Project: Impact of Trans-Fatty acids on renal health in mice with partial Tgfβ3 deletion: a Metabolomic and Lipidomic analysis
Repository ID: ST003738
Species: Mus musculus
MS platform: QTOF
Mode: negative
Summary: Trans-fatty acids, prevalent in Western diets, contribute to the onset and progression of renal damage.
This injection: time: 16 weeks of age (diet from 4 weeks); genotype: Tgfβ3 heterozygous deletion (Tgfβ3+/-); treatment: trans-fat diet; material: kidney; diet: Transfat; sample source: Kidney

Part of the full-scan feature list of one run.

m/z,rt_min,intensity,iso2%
136.984,16.16,3.9e3,-
165.041,16.18,5.0e3,-
803.628,16.26,2.6e4,14
1152.762,16.30,4.2e3,27
790.598,16.31,1.4e5,-
806.591,16.33,2.8e4,-
858.591,16.33,1.1e4,-
886.606,16.33,6.0e3,-
774.546,16.38,2.0e5,-
842.532,16.38,1.7e4,-
910.519,16.38,5.6e3,-
792.556,16.41,4.5e4,16
860.541,16.41,4.9e3,-
792.598,16.43,2.1e4,-
1175.775,16.45,3.9e3,37
871.572,16.45,3.9e3,-
856.606,16.46,3.8e4,-
662.572,16.53,5.2e3,-
846.666,16.53,3.9e3,18
726.544,16.56,3.3e4,-
886.525,16.56,6.3e3,-
750.546,16.58,2.2e5,11
818.531,16.60,2.1e4,14
744.555,16.63,2.2e4,12
841.615,16.66,6.9e3,-
878.603,16.68,7.1e4,56
728.555,16.71,5.6e3,-
753.558,16.76,4.9e3,-
779.489,16.81,5.4e3,16
798.413,16.83,4.5e3,42
864.612,16.85,2.6e4,-
794.569,16.90,1.4e4,17
808.441,16.90,4.0e3,-
638.573,16.91,1.0e4,9
900.594,16.93,9.4e3,-
832.608,17.00,1.0e5,-
831.650,17.01,7.6e3,-
162.983,17.03,4.6e3,-
206.973,17.06,5.9e3,-
813.546,17.06,5.1e3,-
829.645,17.08,5.6e4,-
834.615,17.08,1.4e4,-
816.611,17.08,7.5e3,-
901.596,17.08,5.1e3,-
770.569,17.08,4.1e3,-
702.544,17.11,4.2e3,-
897.631,17.13,6.0e3,-
862.605,17.16,1.3e4,-
180.973,17.16,4.4e3,-
1016.724,17.23,8.4e3,22
828.656,17.23,7.1e3,-
755.489,17.26,6.0e3,15
774.414,17.28,5.9e3,42
729.490,17.28,4.2e3,-
849.669,17.30,4.9e3,18
844.546,17.31,6.0e3,-
776.560,17.33,5.3e4,-
817.633,17.35,4.1e3,-
904.618,17.40,7.3e3,-
855.660,17.48,2.9e4,-
856.662,17.53,1.5e4,-
664.589,17.55,5.3e4,10
753.477,17.55,4.7e3,-
748.524,17.55,3.9e3,-
892.619,17.56,3.8e4,18
763.505,17.56,9.3e3,15
681.579,17.56,5.5e3,-
654.560,17.56,5.0e3,47
746.526,17.56,3.9e3,-
728.560,17.61,1.4e4,-
858.621,17.61,7.5e3,-
684.615,17.65,4.2e3,-
788.544,17.66,1.8e4,-
755.504,17.73,5.0e3,14
790.400,17.73,4.7e3,77
781.505,17.75,7.2e3,18
800.428,17.75,7.2e3,41
778.574,17.76,1.3e4,-
690.604,17.81,2.6e4,13
1094.929,17.85,9.9e3,-
824.429,17.85,7.5e3,44
810.456,17.85,6.8e3,26
779.503,17.85,6.6e3,-
820.478,17.85,4.5e3,-
834.457,17.86,8.6e3,16
888.623,17.88,1.4e4,27
805.505,17.88,7.0e3,17
854.672,17.90,4.8e3,-
843.659,17.96,7.8e3,17
792.610,18.01,6.6e3,15
866.626,18.03,5.3e3,-
967.633,18.11,4.8e3,21
831.661,18.13,1.2e5,12
899.646,18.13,1.2e4,18
678.604,18.30,7.4e3,14
309.963,18.40,4.9e3,-
826.444,18.41,4.2e3,42
906.634,18.43,3.9e4,21
755.493,18.43,5.2e3,44
666.605,18.45,5.1e4,10
765.521,18.45,8.8e3,19
656.575,18.45,5.4e3,40
683.594,18.45,4.8e3,-
856.686,18.68,1.1e4,-
925.662,18.83,9.1e3,-
857.676,18.86,8.0e4,-
890.638,18.88,1.2e4,23
791.537,19.01,1.2e4,17
781.508,19.01,7.0e3,50
709.610,19.01,6.3e3,-
692.621,19.03,7.2e4,11
682.592,19.03,6.9e3,41
712.645,19.10,4.3e3,-
680.619,19.16,1.1e4,-
846.678,19.25,8.4e3,-
845.675,19.30,1.5e4,-
383.982,19.38,1.2e4,-
373.954,19.50,5.4e3,-
694.636,19.81,7.0e4,11
793.552,19.81,1.1e4,14
684.607,19.81,5.4e3,44
711.625,19.81,4.8e3,-
783.523,19.83,6.5e3,46
861.696,19.90,8.0e3,-
859.691,19.93,5.7e4,-
927.677,19.96,8.0e3,-
860.694,19.98,2.9e4,-
100.934,21.46,2.5e4,-
144.992,22.46,5.3e3,-
101.950,22.53,9.9e3,-
142.993,22.60,6.4e3,-
194.989,22.61,9.2e3,-
244.985,22.65,6.7e3,-
92.996,22.66,1.7e4,-
130.992,22.68,5.8e4,-
180.989,22.68,5.6e4,-
344.979,22.70,4.1e3,-
431.977,22.71,7.4e3,-
442.973,22.71,4.2e3,-
280.983,22.75,1.4e5,-
342.980,22.75,6.7e3,-
444.972,22.75,5.1e3,-
394.976,22.75,4.6e3,-
230.986,22.76,1.3e5,-
380.977,22.76,9.1e4,-
242.986,22.76,9.7e3,-
612.956,22.76,3.9e3,-
694.956,22.78,2.7e4,-
392.976,22.78,5.2e3,-
430.974,22.80,7.8e4,-
594.963,22.80,1.8e4,-
544.966,22.80,1.3e4,-
192.990,22.80,9.7e3,-
330.980,22.81,1.1e5,-
292.983,22.81,9.7e3,-
494.969,22.81,9.1e3,-
480.970,22.83,6.6e4,-
530.967,22.83,5.1e4,-
580.964,22.83,3.9e4,-
644.959,22.83,2.3e4,-
168.989,22.88,4.3e3,-
281.986,22.93,8.8e3,-
156.997,22.93,8.3e3,-
278.987,22.93,4.0e3,-
118.993,22.95,4.1e3,-
631.963,23.03,3.9e3,-
98.955,23.06,5.5e3,-
695.959,23.08,4.3e3,-
745.955,23.15,4.7e3,-
744.953,23.21,2.8e4,-
795.952,23.66,4.8e3,-
235.927,25.60,9.1e3,-
249.978,26.00,4.0e3,-
125.873,26.05,8.9e3,-
145.933,26.15,1.2e4,-
226.966,26.58,4.3e3,-
101.950,26.81,7.4e3,-
127.870,26.88,5.8e3,-
304.913,27.95,6.8e3,-
91.913,28.68,6.1e3,-
221.947,29.66,9.5e3,-
383.982,30.61,6.6e3,-
288.936,30.65,4.0e3,-
134.865,31.23,4.2e3,-
101.941,31.35,1.4e4,-
136.984,31.43,4.7e3,-
110.982,31.50,4.1e3,-
180.974,31.58,8.3e3,-
112.986,32.18,2.6e4,-
384.935,32.23,6.2e3,-
588.897,32.28,5.3e3,-
248.961,32.30,1.1e4,-
520.909,32.30,5.5e3,-
316.948,32.31,9.2e3,-
452.922,32.31,4.9e3,-
656.883,32.31,3.9e3,-
966.001,32.33,9.7e4,-
805.984,32.35,4.8e3,-
119.036,32.36,7.4e3,-
967.002,32.38,1.9e4,-
